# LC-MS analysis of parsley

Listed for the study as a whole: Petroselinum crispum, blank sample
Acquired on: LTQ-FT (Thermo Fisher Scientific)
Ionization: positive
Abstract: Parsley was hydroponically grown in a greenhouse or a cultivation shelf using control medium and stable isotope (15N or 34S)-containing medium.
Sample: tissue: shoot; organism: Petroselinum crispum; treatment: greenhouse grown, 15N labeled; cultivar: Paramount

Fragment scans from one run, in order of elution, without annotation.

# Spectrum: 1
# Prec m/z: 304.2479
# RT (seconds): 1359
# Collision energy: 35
No. m/z Relative
1 276.007 1.00
2 287.174 0.94
3 214.162 0.84
4 262.883 0.73
5 257.904 0.69
6 228.067 0.56
7 262.089 0.55
8 275.195 0.54
9 215.117 0.50
10 280.996 0.46
11 272.082 0.43
12 295.113 0.42
13 141.121 0.39
14 142.131 0.39
END

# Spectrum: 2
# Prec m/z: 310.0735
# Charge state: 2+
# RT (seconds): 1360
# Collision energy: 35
No. m/z Relative
1 301.029 1.00
2 359.065 0.88
3 130.980 0.88
4 489.142 0.57
5 277.960 0.47
6 271.969 0.33
7 245.028 0.23
8 488.260 0.15
9 543.246 0.15
10 358.089 0.14
11 180.012 0.14
12 413.180 0.12
13 181.048 0.06
14 264.063 0.06
END

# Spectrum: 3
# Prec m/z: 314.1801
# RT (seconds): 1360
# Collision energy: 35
No. m/z Relative
1 296.358 1.00
2 269.024 0.45
3 107.021 0.40
4 279.063 0.19
5 271.147 0.12
6 295.713 0.12
7 300.258 0.10
8 305.172 0.06
9 134.999 0.06
10 183.160 0.05
11 285.847 0.05
12 225.209 0.04
13 184.011 0.03
14 261.042 0.02
END

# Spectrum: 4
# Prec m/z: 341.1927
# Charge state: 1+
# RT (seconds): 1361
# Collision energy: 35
No. m/z Relative
1 323.173 1.00
2 133.063 0.96
3 296.816 0.38
4 283.164 0.35
5 236.874 0.33
6 209.086 0.23
7 295.107 0.21
8 324.127 0.19
9 234.986 0.18
10 250.834 0.16
11 219.155 0.13
12 317.726 0.12
13 235.811 0.12
14 326.178 0.11
END

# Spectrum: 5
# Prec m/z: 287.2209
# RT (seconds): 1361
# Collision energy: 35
No. m/z Relative
1 269.333 1.00
2 124.960 0.95
3 203.102 0.83
4 155.011 0.68
5 224.961 0.65
6 270.226 0.48
7 214.895 0.33
8 241.118 0.31
9 161.022 0.30
10 199.131 0.29
11 223.078 0.28
12 143.109 0.26
13 174.943 0.25
14 147.116 0.25
END

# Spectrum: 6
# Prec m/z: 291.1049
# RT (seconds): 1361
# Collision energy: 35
No. m/z Relative
1 245.016 1.00
2 129.020 0.79
3 273.270 0.36
4 185.173 0.21
5 231.098 0.11
6 202.905 0.09
7 263.089 0.09
8 254.835 0.08
9 178.950 0.06
10 226.978 0.06
11 122.977 0.05
12 170.976 0.05
13 150.845 0.05
14 224.988 0.05
END

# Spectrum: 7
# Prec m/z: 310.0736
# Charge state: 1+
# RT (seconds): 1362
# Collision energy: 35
No. m/z Relative
1 301.073 1.00
2 130.910 0.99
3 277.973 0.53
4 271.969 0.32
5 244.951 0.31
6 180.083 0.13
7 181.035 0.11
8 292.093 0.09
9 291.170 0.07
10 130.055 0.06
11 264.141 0.04
12 272.708 0.04
13 233.082 0.04
14 162.949 0.03
END

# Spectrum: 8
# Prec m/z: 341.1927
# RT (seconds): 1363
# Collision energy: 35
No. m/z Relative
1 323.143 1.00
2 133.067 0.86
3 283.145 0.37
4 296.685 0.36
5 312.324 0.32
6 236.933 0.30
7 295.316 0.24
8 313.267 0.19
9 299.141 0.17
10 147.013 0.16
11 201.052 0.16
12 324.183 0.15
13 192.109 0.13
14 179.064 0.13
END

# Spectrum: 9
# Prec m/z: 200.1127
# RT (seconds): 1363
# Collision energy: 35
No. m/z Relative
1 183.012 1.00
2 182.004 0.52
3 158.960 0.29
4 171.946 0.14
5 100.050 0.10
6 97.938 0.09
7 101.982 0.09
8 191.182 0.08
9 112.013 0.07
10 127.962 0.06
11 93.000 0.06
12 184.015 0.06
13 156.066 0.05
14 154.105 0.05
END

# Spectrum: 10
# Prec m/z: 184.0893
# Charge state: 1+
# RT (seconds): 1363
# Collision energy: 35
No. m/z Relative
1 165.985 1.00
2 148.005 0.20
3 138.089 0.10
4 143.046 0.09
5 141.891 0.05
6 129.893 0.04
7 140.125 0.02
END

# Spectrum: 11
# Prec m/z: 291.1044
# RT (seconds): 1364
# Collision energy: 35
No. m/z Relative
1 128.935 1.00
2 273.196 0.76
3 245.112 0.74
4 185.127 0.35
5 175.000 0.12
6 255.155 0.10
7 231.090 0.09
8 200.914 0.07
9 249.237 0.06
10 247.206 0.06
11 209.167 0.05
12 263.057 0.04
13 227.070 0.04
14 193.107 0.04
END

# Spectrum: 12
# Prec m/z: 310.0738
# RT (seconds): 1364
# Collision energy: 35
No. m/z Relative
1 130.958 1.00
2 300.936 0.99
3 278.023 0.57
4 271.958 0.33
5 244.948 0.31
6 180.010 0.20
7 181.013 0.11
8 292.120 0.07
9 162.944 0.06
10 291.063 0.06
11 262.918 0.05
12 245.819 0.05
13 263.974 0.04
14 234.137 0.03
END

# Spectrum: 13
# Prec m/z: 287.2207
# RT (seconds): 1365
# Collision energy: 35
No. m/z Relative
1 269.123 1.00
2 270.034 0.55
3 124.973 0.55
4 155.085 0.26
5 203.051 0.25
6 240.992 0.17
7 224.762 0.16
8 171.029 0.13
9 222.922 0.12
10 251.102 0.11
11 242.887 0.11
12 143.027 0.10
13 175.045 0.09
14 227.014 0.09
END

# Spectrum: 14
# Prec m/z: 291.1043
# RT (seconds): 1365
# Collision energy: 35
No. m/z Relative
1 245.069 1.00
2 129.019 0.95
3 273.229 0.39
4 184.943 0.22
5 272.184 0.13
6 255.056 0.10
7 246.943 0.09
8 193.055 0.09
9 109.147 0.06
10 244.121 0.06
11 115.008 0.06
12 262.916 0.06
13 172.806 0.05
14 243.117 0.04
END

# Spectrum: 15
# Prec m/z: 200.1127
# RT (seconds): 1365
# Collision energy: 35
No. m/z Relative
1 183.029 1.00
2 182.080 0.52
3 158.921 0.46
4 153.988 0.15
5 97.005 0.13
6 80.973 0.12
7 122.036 0.11
8 108.143 0.10
9 84.030 0.10
10 177.107 0.09
11 115.020 0.08
12 164.203 0.08
13 97.898 0.08
14 94.967 0.07
END

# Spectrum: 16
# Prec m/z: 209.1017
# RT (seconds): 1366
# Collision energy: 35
No. m/z Relative
1 191.077 1.00
2 162.977 0.31
3 194.051 0.29
4 181.110 0.25
5 192.999 0.17
6 172.998 0.13
7 151.106 0.12
8 167.985 0.11
9 167.026 0.11
10 153.053 0.08
11 103.066 0.06
12 138.961 0.06
13 149.152 0.05
14 106.909 0.05
END

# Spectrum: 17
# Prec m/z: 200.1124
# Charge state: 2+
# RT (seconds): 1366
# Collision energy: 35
No. m/z Relative
1 182.937 1.00
2 182.019 0.68
3 158.955 0.54
4 172.011 0.11
5 93.857 0.10
6 185.233 0.10
7 127.931 0.08
8 156.106 0.08
9 122.027 0.07
10 111.025 0.07
11 194.089 0.07
12 116.184 0.07
13 82.949 0.07
14 83.900 0.06
END

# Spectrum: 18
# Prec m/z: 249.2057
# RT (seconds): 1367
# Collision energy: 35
No. m/z Relative
1 172.937 1.00
2 231.064 0.30
3 114.893 0.25
4 116.966 0.11
5 202.978 0.08
6 221.121 0.04
7 174.945 0.04
8 100.897 0.04
9 189.188 0.04
10 158.918 0.03
11 204.951 0.03
12 135.014 0.03
13 174.206 0.03
14 151.041 0.02
END

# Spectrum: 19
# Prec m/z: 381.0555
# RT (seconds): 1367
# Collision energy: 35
No. m/z Relative
1 363.010 1.00
2 336.866 0.93
3 249.078 0.48
4 345.064 0.36
5 353.264 0.32
6 219.210 0.29
7 335.243 0.28
8 319.130 0.21
9 322.056 0.20
10 291.111 0.17
11 238.194 0.14
12 306.884 0.13
13 323.290 0.13
14 351.228 0.13
END

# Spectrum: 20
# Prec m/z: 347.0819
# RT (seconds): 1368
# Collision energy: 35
No. m/z Relative
1 329.089 1.00
2 271.028 0.42
3 330.082 0.04
4 301.103 0.04
5 227.082 0.03
6 289.153 0.03
7 283.181 0.02
END

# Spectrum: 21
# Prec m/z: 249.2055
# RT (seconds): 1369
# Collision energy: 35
No. m/z Relative
1 173.016 1.00
2 231.077 0.37
3 114.872 0.35
4 117.008 0.14
5 174.951 0.09
6 203.057 0.08
7 221.147 0.07
8 101.117 0.04
9 193.045 0.04
10 123.033 0.03
11 186.967 0.03
12 151.132 0.03
13 213.121 0.03
14 135.018 0.03
END

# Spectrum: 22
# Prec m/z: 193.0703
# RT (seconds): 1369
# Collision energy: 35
No. m/z Relative
1 146.886 1.00
2 174.942 0.65
3 156.910 0.39
4 164.964 0.13
5 129.010 0.07
6 163.089 0.07
7 116.933 0.06
8 176.835 0.06
9 118.968 0.06
10 137.102 0.05
11 149.088 0.05
12 151.014 0.04
13 106.977 0.03
14 139.032 0.03
END

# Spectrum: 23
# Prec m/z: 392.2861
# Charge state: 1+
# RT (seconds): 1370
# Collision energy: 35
No. m/z Relative
1 148.973 1.00
2 150.028 0.52
3 167.043 0.28
4 279.153 0.23
5 279.981 0.22
6 167.983 0.11
7 230.129 0.08
8 332.194 0.07
9 373.721 0.06
10 347.113 0.05
11 261.790 0.05
12 333.104 0.04
13 375.278 0.04
14 261.053 0.04
END

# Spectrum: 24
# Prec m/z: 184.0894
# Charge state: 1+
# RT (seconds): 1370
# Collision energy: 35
No. m/z Relative
1 165.996 1.00
2 148.097 0.25
3 138.107 0.10
4 142.853 0.07
5 129.962 0.04
6 141.927 0.04
7 139.877 0.03
8 69.937 0.02
9 137.088 0.02
END

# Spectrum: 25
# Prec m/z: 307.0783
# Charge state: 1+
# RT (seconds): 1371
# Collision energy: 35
No. m/z Relative
1 289.044 1.00
2 261.089 0.34
3 175.046 0.30
4 208.762 0.14
5 144.991 0.13
6 270.924 0.13
7 257.055 0.10
8 253.048 0.09
9 217.107 0.08
10 238.871 0.07
11 164.056 0.06
12 247.040 0.06
13 142.913 0.05
14 291.040 0.05
END

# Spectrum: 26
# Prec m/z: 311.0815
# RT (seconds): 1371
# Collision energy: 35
No. m/z Relative
1 181.054 1.00
2 162.922 0.26
3 235.092 0.16
4 293.038 0.15
5 130.961 0.11
6 278.766 0.05
7 189.055 0.04
8 167.061 0.04
9 283.201 0.04
10 171.027 0.03
11 132.018 0.02
12 144.934 0.02
END

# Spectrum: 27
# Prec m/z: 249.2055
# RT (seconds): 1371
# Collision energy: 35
No. m/z Relative
1 173.161 1.00
2 115.014 0.44
3 231.095 0.44
4 116.917 0.11
5 202.963 0.11
6 100.902 0.09
7 175.049 0.08
8 191.037 0.05
9 189.053 0.05
10 193.138 0.05
11 221.099 0.04
12 205.110 0.03
13 151.056 0.03
14 135.094 0.03
END

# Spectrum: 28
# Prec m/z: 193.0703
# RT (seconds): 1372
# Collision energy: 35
No. m/z Relative
1 146.840 1.00
2 175.070 0.65
3 156.900 0.56
4 165.073 0.25
5 128.974 0.12
6 151.126 0.07
7 176.992 0.07
8 135.036 0.06
9 136.916 0.05
10 149.056 0.05
11 151.887 0.05
12 163.068 0.04
13 133.047 0.04
14 119.064 0.04
END

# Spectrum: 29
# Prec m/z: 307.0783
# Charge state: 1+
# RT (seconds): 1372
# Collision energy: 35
No. m/z Relative
1 205.864 1.00
2 261.852 0.77
3 197.983 0.63
4 289.936 0.61
5 243.987 0.39
6 160.076 0.20
7 226.017 0.19
8 246.038 0.16
9 219.893 0.15
10 250.188 0.15
11 214.889 0.13
12 275.902 0.12
13 280.235 0.12
14 174.854 0.11
END

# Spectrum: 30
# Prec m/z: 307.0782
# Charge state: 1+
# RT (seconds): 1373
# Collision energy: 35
No. m/z Relative
1 289.199 1.00
2 175.068 0.47
3 261.155 0.44
4 271.186 0.17
5 274.785 0.13
6 216.899 0.10
7 298.322 0.09
8 253.027 0.09
9 243.165 0.07
10 145.073 0.06
11 233.195 0.05
12 195.010 0.05
13 215.088 0.05
14 247.062 0.05
END

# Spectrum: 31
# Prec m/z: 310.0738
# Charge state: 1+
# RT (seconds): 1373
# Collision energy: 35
No. m/z Relative
1 181.043 1.00
2 163.000 0.25
3 292.996 0.17
4 235.101 0.16
5 130.996 0.09
6 278.885 0.06
7 188.985 0.05
8 167.114 0.04
9 302.242 0.04
10 144.822 0.03
11 245.264 0.03
12 171.064 0.03
13 283.132 0.03
14 275.094 0.02
END

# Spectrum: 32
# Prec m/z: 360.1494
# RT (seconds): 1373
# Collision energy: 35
No. m/z Relative
1 341.398 1.00
2 198.173 0.45
3 180.041 0.29
4 342.355 0.24
5 324.800 0.24
6 343.048 0.17
7 179.042 0.15
8 300.895 0.06
9 149.085 0.05
10 340.212 0.04
11 105.954 0.04
12 149.968 0.03
13 167.063 0.03
14 126.968 0.03
END

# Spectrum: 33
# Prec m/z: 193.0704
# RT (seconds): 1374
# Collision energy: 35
No. m/z Relative
1 146.942 1.00
2 175.083 0.48
3 156.931 0.38
4 165.002 0.20
5 128.894 0.07
6 137.110 0.06
7 151.160 0.06
8 177.030 0.04
9 149.162 0.04
10 134.966 0.03
11 118.936 0.03
12 138.948 0.03
13 116.925 0.03
14 87.053 0.03
END

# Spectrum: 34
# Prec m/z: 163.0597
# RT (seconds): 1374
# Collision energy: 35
No. m/z Relative
1 145.031 1.00
2 116.915 0.65
3 121.029 0.34
4 134.969 0.24
5 107.004 0.18
6 102.977 0.09
7 127.026 0.07
8 88.949 0.07
9 119.017 0.05
10 104.942 0.04
11 84.956 0.04
12 60.887 0.03
13 108.969 0.02
END

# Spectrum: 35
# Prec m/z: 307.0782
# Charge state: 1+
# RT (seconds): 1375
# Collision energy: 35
No. m/z Relative
1 289.061 1.00
2 174.896 0.68
3 260.970 0.26
4 253.064 0.21
5 288.326 0.18
6 274.777 0.17
7 145.090 0.15
8 279.072 0.12
9 218.915 0.07
10 213.192 0.07
11 201.093 0.06
12 270.854 0.06
13 232.212 0.05
14 241.041 0.05
END

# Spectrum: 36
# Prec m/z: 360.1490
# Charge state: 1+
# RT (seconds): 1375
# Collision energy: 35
No. m/z Relative
1 198.036 1.00
2 342.671 0.81
3 180.104 0.73
4 324.689 0.70
5 197.053 0.56
6 179.087 0.43
7 300.146 0.15
8 149.026 0.13
9 299.284 0.10
10 315.133 0.08
11 118.111 0.07
12 278.166 0.06
13 315.743 0.06
14 271.903 0.05
END

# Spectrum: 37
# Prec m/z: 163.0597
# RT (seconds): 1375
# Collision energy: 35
No. m/z Relative
1 145.020 1.00
2 120.945 0.35
3 106.913 0.24
4 134.981 0.24
5 102.943 0.11
6 88.879 0.09
7 126.974 0.07
8 105.061 0.04
9 99.052 0.03
10 91.024 0.03
11 115.004 0.02
END

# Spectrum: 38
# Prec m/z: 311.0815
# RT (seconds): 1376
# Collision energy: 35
No. m/z Relative
1 180.942 1.00
2 163.064 0.26
3 235.006 0.17
4 293.081 0.14
5 130.908 0.10
6 188.968 0.05
7 167.068 0.04
8 171.006 0.03
9 283.063 0.03
10 144.953 0.03
11 275.008 0.03
12 279.066 0.02
13 302.161 0.02
14 247.082 0.02
END

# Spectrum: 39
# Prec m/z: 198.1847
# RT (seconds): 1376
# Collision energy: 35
No. m/z Relative
1 82.975 1.00
2 97.006 0.90
3 180.030 0.74
4 81.029 0.52
5 107.017 0.52
6 121.015 0.50
7 92.978 0.45
8 68.967 0.44
9 111.062 0.40
10 114.008 0.37
11 95.050 0.37
12 85.969 0.30
13 99.989 0.28
14 163.085 0.27
END

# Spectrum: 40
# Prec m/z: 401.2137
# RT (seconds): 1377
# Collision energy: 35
No. m/z Relative
1 133.018 1.00
2 268.784 0.13
3 383.262 0.05
4 239.138 0.04
5 215.226 0.03
6 170.982 0.03
7 340.285 0.02
8 384.807 0.02
END

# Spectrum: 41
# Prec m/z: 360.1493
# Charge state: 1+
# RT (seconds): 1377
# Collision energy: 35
No. m/z Relative
1 198.099 1.00
2 180.066 0.80
3 196.961 0.71
4 324.853 0.60
5 342.346 0.59
6 179.138 0.46
7 288.895 0.25
8 340.856 0.22
9 343.094 0.19
10 324.214 0.17
11 149.110 0.12
12 239.064 0.12
13 150.042 0.11
14 299.960 0.11
END

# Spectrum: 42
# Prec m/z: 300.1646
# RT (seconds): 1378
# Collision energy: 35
No. m/z Relative
1 282.113 1.00
2 286.123 0.98
3 283.222 0.81
4 107.035 0.28
5 268.930 0.25
6 255.131 0.21
7 256.078 0.12
8 258.147 0.09
9 240.862 0.05
10 291.301 0.03
11 169.086 0.03
12 263.722 0.03
13 210.168 0.03
14 265.182 0.03
END

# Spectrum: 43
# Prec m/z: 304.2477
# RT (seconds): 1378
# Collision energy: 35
No. m/z Relative
1 286.988 1.00
2 286.010 0.78
3 263.035 0.25
4 141.940 0.21
5 276.063 0.10
6 165.079 0.09
7 258.187 0.08
8 262.310 0.08
9 295.329 0.08
10 269.083 0.07
11 273.775 0.07
12 199.039 0.06
13 232.259 0.06
14 244.794 0.06
END

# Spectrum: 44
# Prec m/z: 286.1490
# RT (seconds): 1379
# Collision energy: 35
No. m/z Relative
1 269.098 1.00
2 271.154 0.31
3 106.864 0.26
4 240.179 0.14
5 243.162 0.13
6 175.148 0.12
7 230.216 0.09
8 171.147 0.07
9 212.035 0.07
10 222.869 0.06
11 272.091 0.06
12 124.094 0.06
13 154.103 0.06
14 224.025 0.05
END

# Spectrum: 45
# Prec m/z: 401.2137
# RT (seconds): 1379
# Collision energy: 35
No. m/z Relative
1 133.084 1.00
2 268.826 0.09
3 340.347 0.04
4 383.459 0.04
5 382.456 0.04
6 215.210 0.03
7 303.173 0.02
END

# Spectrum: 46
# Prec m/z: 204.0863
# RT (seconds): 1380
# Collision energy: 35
No. m/z Relative
1 167.998 1.00
2 59.981 0.80
3 163.009 0.73
4 144.964 0.70
5 186.027 0.70
6 113.876 0.69
7 125.982 0.58
8 187.070 0.27
9 156.107 0.25
10 143.915 0.21
11 95.909 0.19
12 138.028 0.18
13 126.946 0.17
14 84.987 0.17
END

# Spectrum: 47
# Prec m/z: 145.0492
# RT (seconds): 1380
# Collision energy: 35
No. m/z Relative
1 126.930 1.00
2 98.944 0.27
3 84.889 0.02
END

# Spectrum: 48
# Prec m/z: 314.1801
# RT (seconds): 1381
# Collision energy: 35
No. m/z Relative
1 268.893 1.00
2 107.007 0.80
3 278.805 0.45
4 295.837 0.38
5 271.055 0.17
6 300.084 0.17
7 135.066 0.16
8 295.190 0.14
9 268.259 0.12
10 183.009 0.09
11 184.160 0.08
12 254.996 0.05
13 293.933 0.04
14 282.814 0.04
END

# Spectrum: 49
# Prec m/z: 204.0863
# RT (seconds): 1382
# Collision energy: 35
No. m/z Relative
1 168.030 1.00
2 162.906 0.89
3 59.957 0.78
4 185.950 0.74
5 114.030 0.70
6 126.044 0.54
7 144.934 0.53
8 143.988 0.32
9 155.938 0.30
10 95.876 0.25
11 187.055 0.25
12 137.959 0.25
13 84.994 0.23
14 126.930 0.10
END

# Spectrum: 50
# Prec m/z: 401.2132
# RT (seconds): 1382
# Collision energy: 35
No. m/z Relative
1 133.008 1.00
2 383.271 0.12
3 382.658 0.08
4 215.098 0.06
5 355.187 0.05
6 269.159 0.03
7 313.709 0.03
8 171.015 0.03
END

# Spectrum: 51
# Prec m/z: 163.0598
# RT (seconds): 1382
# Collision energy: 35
No. m/z Relative
1 145.090 1.00
2 116.931 0.77
3 121.047 0.39
4 135.003 0.29
5 107.037 0.21
6 127.000 0.11
7 102.896 0.11
8 88.879 0.09
9 108.940 0.07
10 118.943 0.04
11 104.942 0.04
12 114.943 0.03
13 131.024 0.03
14 83.028 0.02
END

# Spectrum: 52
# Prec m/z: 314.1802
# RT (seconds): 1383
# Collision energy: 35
No. m/z Relative
1 295.900 1.00
2 106.973 0.86
3 268.920 0.85
4 279.149 0.33
5 285.838 0.18
6 271.048 0.17
7 268.224 0.14
8 183.978 0.14
9 300.103 0.12
10 182.912 0.11
11 271.939 0.06
12 267.207 0.06
13 270.073 0.06
14 210.011 0.05
END

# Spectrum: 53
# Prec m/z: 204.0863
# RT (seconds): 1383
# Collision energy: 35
No. m/z Relative
1 168.032 1.00
2 163.027 0.99
3 185.991 0.85
4 113.987 0.82
5 144.945 0.82
6 126.065 0.65
7 155.999 0.42
8 137.904 0.38
9 187.052 0.34
10 144.002 0.32
11 95.979 0.25
12 162.026 0.20
13 181.009 0.16
14 84.982 0.14
END

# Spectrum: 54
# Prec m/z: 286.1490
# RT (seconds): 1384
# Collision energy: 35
No. m/z Relative
1 268.984 1.00
2 268.250 0.63
3 271.126 0.19
4 107.009 0.11
5 243.272 0.10
6 123.074 0.09
7 175.002 0.06
8 223.043 0.06
9 223.966 0.06
10 239.991 0.06
11 147.088 0.05
12 155.047 0.05
13 227.018 0.05
14 244.050 0.04
END

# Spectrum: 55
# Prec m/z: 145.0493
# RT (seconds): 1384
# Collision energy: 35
No. m/z Relative
1 126.907 1.00
2 98.967 0.26
END

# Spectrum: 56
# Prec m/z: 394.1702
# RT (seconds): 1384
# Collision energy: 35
No. m/z Relative
1 197.033 1.00
2 179.046 0.80
3 147.025 0.32
4 137.099 0.20
5 311.115 0.13
6 348.082 0.07
7 167.085 0.06
8 376.139 0.06
9 335.341 0.05
10 341.062 0.04
11 377.369 0.04
12 357.667 0.04
13 306.129 0.04
14 322.771 0.03
END

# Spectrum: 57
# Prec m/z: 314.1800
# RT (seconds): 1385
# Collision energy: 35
No. m/z Relative
1 296.363 1.00
2 279.123 0.37
3 269.007 0.37
4 295.743 0.36
5 107.016 0.33
6 297.185 0.22
7 271.129 0.17
8 268.212 0.11
9 300.049 0.11
10 135.004 0.10
11 272.995 0.04
12 184.080 0.03
13 261.028 0.03
14 282.788 0.03
END

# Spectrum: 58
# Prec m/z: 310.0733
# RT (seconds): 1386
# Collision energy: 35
No. m/z Relative
1 130.917 1.00
2 300.978 0.98
3 277.982 0.49
4 271.928 0.48
5 245.036 0.39
6 180.038 0.36
7 291.830 0.25
8 181.126 0.20
9 162.937 0.12
10 301.739 0.08
11 263.985 0.07
12 234.113 0.06
13 250.733 0.05
14 265.039 0.05
END

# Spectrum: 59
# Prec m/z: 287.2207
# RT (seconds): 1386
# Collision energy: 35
No. m/z Relative
1 269.154 1.00
2 203.110 0.84
3 125.003 0.68
4 225.020 0.54
5 270.108 0.38
6 155.184 0.32
7 240.945 0.29
8 223.025 0.23
9 175.006 0.20
10 171.087 0.20
11 270.972 0.19
12 143.028 0.19
13 186.937 0.18
14 227.208 0.16
END

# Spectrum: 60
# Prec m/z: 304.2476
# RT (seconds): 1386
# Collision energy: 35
No. m/z Relative
1 286.865 1.00
2 285.978 0.73
3 142.040 0.39
4 263.085 0.22
5 199.100 0.13
6 262.170 0.12
7 236.066 0.08
8 257.996 0.07
9 203.068 0.07
10 227.139 0.06
11 273.818 0.06
12 164.970 0.04
13 283.182 0.04
14 123.032 0.03
END
